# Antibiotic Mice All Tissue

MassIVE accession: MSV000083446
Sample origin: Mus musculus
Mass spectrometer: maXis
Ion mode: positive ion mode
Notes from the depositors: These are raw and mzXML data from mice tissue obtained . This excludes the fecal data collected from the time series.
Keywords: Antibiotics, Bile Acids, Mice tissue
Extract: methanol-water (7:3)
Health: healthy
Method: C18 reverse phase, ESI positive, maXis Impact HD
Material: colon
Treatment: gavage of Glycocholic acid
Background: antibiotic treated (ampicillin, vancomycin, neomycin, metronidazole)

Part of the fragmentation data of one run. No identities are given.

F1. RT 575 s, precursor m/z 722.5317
70.918 7
86.085 6
95.081 7
115.079 7
117.084 9
133.085 9
157.096 6
176.137 9
184.071 100
185.076 15
194.140 5
203.183 5
204.157 6
233.170 10
273.064 6
358.273 5
564.389 6
720.577 17

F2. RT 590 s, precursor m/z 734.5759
184.073 100
185.074 10
264.265 31
265.258 12
270.279 5
272.259 13
282.277 79
283.283 17
300.287 49
301.297 7
314.266 7
318.300 15
518.491 9
536.502 17
537.500 6
554.514 82
555.513 29
556.510 6
572.470 4
572.527 35
573.529 12
732.541 4

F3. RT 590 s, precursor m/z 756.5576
184.073 100
185.078 6
756.559 42

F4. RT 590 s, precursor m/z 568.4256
105.069 9
133.101 12
135.115 7
145.109 8
157.100 8
187.151 9
197.136 14
203.148 7
209.126 9
211.123 7
225.162 9
237.165 10
252.268 10
264.222 10
264.267 100
265.267 23
282.276 32
283.285 10
284.297 10
299.296 6
310.311 19
311.311 10

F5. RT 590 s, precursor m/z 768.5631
87.032 7
93.067 7
96.084 6
146.981 5
163.149 8
184.045 8
184.072 100
185.079 10
186.072 5
195.001 16
203.176 5
209.107 6
211.205 6
339.287 15
601.469 7
625.511 11
626.516 12
627.552 6
631.563 6

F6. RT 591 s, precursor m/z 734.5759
184.073 69
185.077 9
252.269 9
264.266 28
265.255 14
266.247 5
272.258 9
282.277 75
283.283 20
300.290 28
301.291 6
314.270 8
318.298 9
344.271 4
518.491 5
536.506 21
537.510 7
554.515 100
555.515 29
556.522 7
572.526 28
573.528 14

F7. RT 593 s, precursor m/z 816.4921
141.954 6
184.073 100
185.076 13
199.107 7
255.172 5
305.977 4
307.215 4
337.281 9
383.281 5
577.550 5
628.508 4
631.558 4
632.156 4
633.570 6
638.607 11
676.344 5
756.533 5

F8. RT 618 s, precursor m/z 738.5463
97.069 5
99.077 8
115.075 10
117.092 13
147.104 6
157.106 8
175.130 10
176.135 5
177.059 5
184.072 25
233.177 7
234.175 8
292.223 5
309.218 5
313.272 5
447.289 11
505.342 10
559.358 5
563.392 8
599.508 6
621.403 5
738.552 100

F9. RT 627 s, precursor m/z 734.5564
99.079 6
117.098 9
118.997 6
137.108 7
157.125 11
177.095 6
184.072 100
231.166 6
233.181 11
283.113 6
339.286 5
447.292 8
584.944 6
617.515 7
679.454 5
718.667 5

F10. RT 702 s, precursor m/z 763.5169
87.040 8
101.071 100
115.072 16
117.088 18
175.103 9
175.131 17
184.076 18
186.121 14
233.169 15
313.191 9
351.227 8
371.237 10
380.247 9
389.245 22
447.285 12
503.315 13
505.337 15
563.380 18
564.370 12
639.492 88
640.491 37
679.455 14

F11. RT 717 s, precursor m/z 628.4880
134.998 4
158.965 5
315.002 5
560.501 100
561.376 5
561.503 51
561.566 4
562.519 12

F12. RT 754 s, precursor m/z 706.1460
325.207 6
343.220 5
511.417 5
641.423 10
641.511 100
642.518 19
